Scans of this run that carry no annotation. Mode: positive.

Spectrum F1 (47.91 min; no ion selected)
strong (>30%): 763.16 788.65 788.88 789.08 789.82 790.11
medium (5-30%): 762.97 763.50 763.84 763.99

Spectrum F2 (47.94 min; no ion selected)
strong (>30%): 788.84 789.13 790.05
medium (5-30%): 762.66 762.92 763.02 788.20 788.45 789.59 790.90

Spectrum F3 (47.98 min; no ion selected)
strong (>30%): 789.02 789.42 789.74 789.97 790.20
medium (5-30%): 762.70 763.05 763.33 788.10 788.40

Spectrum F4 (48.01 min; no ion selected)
strong (>30%): 763.13 788.81 789.01 789.42 790.05
medium (5-30%): 762.86 763.93 788.36 790.31 790.63

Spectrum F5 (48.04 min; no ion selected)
strong (>30%): 788.57 788.97 789.22 790.00
medium (5-30%): 762.85 763.20 763.98 789.73 790.27 790.46

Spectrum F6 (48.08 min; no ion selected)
strong (>30%): 763.10 764.03 788.91 789.26 789.70 790.04 790.26
medium (5-30%): 762.77 788.37 791.20

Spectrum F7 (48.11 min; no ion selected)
strong (>30%): 788.80 789.09 789.37 790.05
medium (5-30%): 762.85 763.17 764.16 788.22 789.60 790.30

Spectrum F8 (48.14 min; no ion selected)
strong (>30%): 788.74 788.98 789.16 789.49 789.94 790.09 790.30
medium (5-30%): 762.97 764.30 791.03

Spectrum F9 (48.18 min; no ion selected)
strong (>30%): 788.75 789.08
medium (5-30%): 762.84 763.00 763.21 788.31 789.91 790.10 790.26 812.10

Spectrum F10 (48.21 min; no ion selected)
strong (>30%): 788.95 789.26
medium (5-30%): 761.80 763.20 763.70 788.64 790.09 790.23 790.47 811.60

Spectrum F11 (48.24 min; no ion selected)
strong (>30%): 788.40 788.94 789.20 789.55 790.09 790.26
medium (5-30%): 762.60 762.84 763.83 764.13

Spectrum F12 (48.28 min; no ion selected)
strong (>30%): 762.94 763.30 763.63 786.33 788.60 788.84 789.16 789.89 790.06 790.26

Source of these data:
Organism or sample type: Homo sapiens
Instrument: ABI Sciex 4000 QTrap
Study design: Lipidomics of fibroblasts defective in peroxisome division factors (DLP1, NME3, Pex11β) compared with controls. Mouse embryonic fibroblasts from Drp1- and Pex11β-knockout mice are compared with wild type. Phospholipid composition was measured by targeted LC-MS/MS.
This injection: method: reversed phase, PC detection; material: cultured human fibroblasts; chromatography: Reversed phase; Aquity BEH C18 (150 × 1.0 mm, 1.7 μm)
Title: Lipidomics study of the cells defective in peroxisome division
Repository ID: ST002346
